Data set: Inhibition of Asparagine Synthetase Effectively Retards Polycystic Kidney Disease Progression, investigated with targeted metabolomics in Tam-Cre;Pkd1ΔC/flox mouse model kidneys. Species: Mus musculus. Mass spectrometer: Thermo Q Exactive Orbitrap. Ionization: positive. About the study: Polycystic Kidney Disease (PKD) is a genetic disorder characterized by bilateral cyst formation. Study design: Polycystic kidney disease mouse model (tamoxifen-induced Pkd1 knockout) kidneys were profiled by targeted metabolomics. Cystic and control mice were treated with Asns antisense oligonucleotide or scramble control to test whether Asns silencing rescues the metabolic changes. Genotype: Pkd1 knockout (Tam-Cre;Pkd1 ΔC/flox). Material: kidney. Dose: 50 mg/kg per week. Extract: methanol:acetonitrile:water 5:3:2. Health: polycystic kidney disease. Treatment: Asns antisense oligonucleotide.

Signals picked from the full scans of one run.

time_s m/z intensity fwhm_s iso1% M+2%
141 584.358 1.2e5 1 - -
141 373.351 8.8e4 5 - -
142 478.322 5.2e5 4 39 -
142 162.104 4.6e5 1 - -
142 445.314 3.8e5 2 28 -
142 73.830 3.5e5 1 - -
142 417.345 3.5e5 1 26 -
142 685.393 3.2e5 1 - -
142 198.185 2.3e5 2 - -
142 692.495 1.9e5 1 - -
142 204.138 1.4e5 1 - -
142 716.149 1.2e5 2 - -
142 686.464 9.0e4 4 136 -
142 422.348 8.9e4 2 - -
142 468.390 7.2e4 9 - -
142 540.332 5.9e4 1 - -
142 440.358 6.6e5 2 21 -
142 424.363 3.0e5 2 23 -
142 379.305 2.9e5 2 23 -
142 239.664 2.5e5 4 38 -
142 365.136 1.7e5 2 - -
142 688.115 1.0e5 2 138 -
142 440.421 8.3e4 1 - -
142 716.483 6.6e4 2 - -
142 380.337 7.5e5 2 21 -
142 68.938 5.0e5 1 - -
142 641.366 3.5e5 1 - -
142 114.074 2.6e5 3 - -
142 648.468 2.5e5 1 - -
142 100.040 1.9e5 6 - -
142 673.774 1.5e5 3 - -
142 603.411 1.4e5 1 - -
142 701.807 1.1e5 2 - -
142 373.235 1.1e5 2 - -
142 160.112 6.2e4 3 - -
142 344.289 5.8e4 2 - -
143 291.253 1.1e6 2 18 -
143 97.076 9.6e5 3 - -
143 604.442 4.0e5 1 39 -
143 597.340 3.7e5 1 41 -
